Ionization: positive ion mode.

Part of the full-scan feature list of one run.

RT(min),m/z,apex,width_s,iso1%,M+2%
0.33,356.908,3.2e3,1,-,-
0.33,90.977,3.2e3,2,-,-
0.33,436.945,2.5e3,1,-,-
0.33,188.177,2.2e3,2,-,-
0.33,252.884,2.0e3,1,-,-
0.33,342.862,1.8e4,1,-,-
0.33,582.868,1.8e4,1,-,-
0.33,326.889,1.7e4,1,-,-
0.33,260.899,1.6e4,1,-,-
0.33,802.807,1.5e4,1,-,-
0.33,106.950,1.4e4,1,-,-
0.33,430.917,1.4e4,2,-,-
0.33,464.866,1.3e4,1,-,-
0.33,496.813,1.2e4,1,-,-
0.33,412.850,1.2e4,1,-,-
0.33,650.855,1.1e4,1,-,-
0.33,124.922,1.1e4,1,-,-
0.33,374.975,1.0e4,1,-,-
0.33,387.009,9.1e3,1,-,-
0.33,371.035,8.9e3,1,-,-
0.33,310.915,8.0e3,1,-,-
0.33,616.815,7.6e3,1,-,-
0.33,646.766,7.4e3,1,-,-
0.33,510.951,7.4e3,1,-,-
0.33,590.974,4.2e3,1,-,-
0.33,555.955,2.7e3,2,-,-
0.34,213.076,6.6e3,2,-,-
0.34,197.101,5.4e3,2,-,-
0.34,179.092,3.6e3,2,-,-
0.34,196.877,6.6e3,1,-,-
0.34,203.933,6.3e3,1,-,-
0.34,300.974,5.5e3,1,-,-
0.34,212.852,3.0e3,2,-,-
0.35,185.959,1.6e4,2,-,-
0.35,158.092,1.2e4,1,-,-
0.35,364.908,1.0e4,1,-,-
0.35,180.904,5.8e3,1,-,-
0.35,164.930,3.5e3,1,-,-
0.35,229.982,3.2e3,1,-,-
0.35,110.071,1.6e4,1,-,-
0.35,221.020,1.2e4,1,-,-
0.35,430.013,1.0e4,2,-,-
0.35,348.934,9.8e3,1,-,-
0.35,169.058,7.8e3,1,-,-
0.35,337.176,7.8e3,1,-,-
0.35,443.066,7.1e3,1,-,-
0.35,427.094,6.5e3,1,-,-
0.35,152.032,6.4e3,2,-,-
0.35,189.136,5.5e3,1,-,-
0.35,305.920,5.1e3,1,-,-
0.35,164.010,4.7e3,1,-,-
0.35,399.148,4.4e3,1,-,-
0.35,452.919,3.7e3,2,-,-
0.35,385.045,3.4e3,1,-,-
0.35,170.092,3.4e3,2,-,-
0.35,358.125,2.7e3,1,-,-
0.35,155.043,2.5e3,1,-,-
0.35,407.026,2.5e3,1,-,-
0.35,331.112,2.3e3,2,-,-
0.35,398.034,2.2e3,1,-,-
0.36,291.129,1.7e4,1,-,-
0.36,344.034,1.1e4,2,-,-
0.36,320.978,9.5e3,3,-,-
0.36,305.003,8.4e3,3,-,-
0.36,467.978,8.0e3,1,-,-
0.36,290.149,7.8e3,2,-,-
0.36,195.003,7.3e3,2,-,-
0.36,442.008,7.0e3,1,-,-
0.36,326.033,6.8e3,2,-,-
0.36,451.998,6.2e3,1,-,-
0.36,445.992,5.8e3,1,-,-
0.36,346.041,5.4e3,3,-,-
0.36,414.004,4.1e3,2,-,-
0.36,273.112,3.5e3,2,-,-
0.36,483.949,3.3e3,2,-,-
0.36,336.950,3.0e3,3,-,-
0.36,469.051,2.4e3,1,-,-
0.36,300.064,2.1e3,2,-,-
0.36,328.055,2.0e3,1,-,-
0.36,126.022,1.7e4,2,-,-
0.36,298.996,1.5e4,2,-,-
0.36,270.067,1.5e4,2,-,-
0.36,322.039,1.1e4,2,-,-
0.36,102.055,7.1e3,1,-,-
0.36,313.052,5.9e3,3,-,-
0.36,366.074,5.6e3,2,-,-
0.36,234.100,5.6e3,2,-,-
0.36,159.078,4.5e3,1,-,-
0.36,221.187,3.8e3,2,-,-
0.36,362.012,3.2e3,3,-,-
0.36,497.060,2.5e3,2,-,-
0.36,549.058,2.3e3,2,-,-
0.36,400.055,2.1e3,2,-,-
0.37,310.115,1.1e4,2,-,-
0.37,114.067,1.1e4,2,-,-
0.37,324.049,6.4e3,2,-,-
0.37,192.025,5.3e3,2,-,-
0.37,356.020,3.6e3,3,-,-
0.37,97.028,3.3e3,2,-,-
0.37,533.081,3.3e3,2,-,-
0.37,730.249,2.8e3,3,37,-
0.37,340.022,2.8e3,2,-,-
0.37,479.047,2.8e3,3,-,-
0.37,129.066,9.8e3,2,-,-
0.37,274.093,7.1e3,2,-,-
0.37,334.036,6.7e3,3,-,-
0.37,414.973,3.7e3,3,-,-
0.37,568.191,3.5e3,3,-,-
0.37,255.068,3.1e3,2,-,-
0.37,436.952,2.2e3,2,-,-
0.37,113.000,2.1e3,2,-,-
0.38,332.097,1.0e4,2,-,-
0.38,138.055,6.0e3,2,-,-
0.38,568.184,4.6e3,3,18,-
0.38,641.104,2.0e3,2,-,-
0.38,244.082,1.1e4,2,-,-
0.38,369.251,1.1e4,2,19,-
0.38,705.190,9.2e3,2,19,-
0.38,317.195,6.7e3,2,-,-
0.38,450.163,4.6e3,2,-,-
0.38,335.097,2.6e3,1,-,-
0.38,245.077,2.4e3,3,-,-
0.38,428.178,2.1e3,2,-,-
0.38,584.167,2.1e3,2,-,-
0.38,466.135,2.1e3,2,-,-
0.39,263.018,1.3e4,2,-,-
0.39,228.978,8.0e3,3,-,-
0.39,371.118,6.2e3,3,-,-
0.39,851.274,5.9e3,2,33,-
0.39,375.226,5.4e3,2,-,-
0.39,374.218,5.3e3,1,-,-
0.39,361.212,4.2e3,2,-,-
0.39,403.089,4.1e3,2,-,-
0.39,324.056,4.0e3,2,-,-
0.39,177.007,3.9e3,5,-,-
0.39,127.034,3.4e3,1,-,-
0.39,314.089,3.1e3,2,-,-
0.39,174.112,3.1e3,1,-,-
0.39,560.084,2.7e3,2,-,-
0.39,282.119,2.5e3,3,-,-
0.39,303.206,2.3e3,1,-,-
0.39,360.226,2.0e3,2,-,-
0.39,431.241,2.0e3,2,-,-
0.40,327.070,1.3e4,2,-,-
0.40,176.038,1.3e4,2,-,-
0.40,268.053,9.1e3,2,-,-
0.40,277.103,7.9e3,2,-,-
0.40,385.132,5.2e3,2,-,-
0.40,112.050,5.1e3,2,-,-
0.40,194.050,3.8e3,2,-,-
0.40,311.968,3.1e3,3,-,-
0.40,125.071,2.8e3,2,-,-
0.40,304.162,2.7e3,2,-,-
0.40,293.950,2.5e3,3,-,-
0.40,166.087,2.3e3,2,-,-
0.40,389.242,2.1e3,2,-,-
0.40,195.969,1.7e4,10,-,-
0.40,172.134,4.2e3,1,-,-
0.41,204.380,1.2e4,1,-,-
0.41,145.050,9.5e3,2,-,-
0.41,223.965,3.8e3,8,-,-
0.41,192.032,3.0e3,2,-,-
0.41,173.091,2.2e3,2,-,-
0.41,147.114,2.0e3,6,-,-
0.41,193.931,5.9e3,7,-,-
0.41,270.959,3.2e3,3,-,-
0.41,131.930,2.5e3,6,-,-
0.42,136.932,1.5e4,8,-,-
0.42,161.982,4.6e3,6,14,-
0.42,172.957,3.1e3,2,-,-
0.42,207.986,2.9e3,7,26,29
0.42,296.068,1.5e4,3,8,-
0.42,204.998,6.6e3,7,-,-
0.42,130.526,4.0e3,8,-,-
0.42,202.038,3.6e3,3,-,-
0.42,353.042,2.0e3,5,-,-
0.43,261.061,3.9e3,2,-,-
0.43,216.089,2.0e3,2,-,-
0.43,236.073,1.3e4,7,-,-
0.43,229.155,4.6e3,2,-,-
0.43,218.151,4.4e3,3,-,-
0.43,139.531,3.8e3,9,-,-
0.43,179.991,3.1e3,9,-,-
0.43,233.915,2.5e3,8,-,-
0.44,169.037,6.8e3,6,-,-
0.44,112.007,2.8e3,7,-,-
0.44,311.963,2.3e3,4,-,-
0.44,218.983,8.1e3,7,-,-
0.45,249.046,2.9e3,9,26,-
0.46,218.154,4.4e3,7,-,-
0.46,307.914,2.1e3,6,-,-
0.47,560.082,2.5e3,6,23,-
0.47,270.952,3.4e3,5,-,-
0.47,236.995,3.2e3,8,-,-
0.47,172.976,3.2e3,4,-,-
0.47,139.989,3.0e3,10,-,-
0.47,216.086,2.2e3,5,-,-
0.48,232.013,5.6e3,3,-,-
0.48,156.042,4.2e3,6,-,-
0.49,123.040,5.5e3,7,-,-
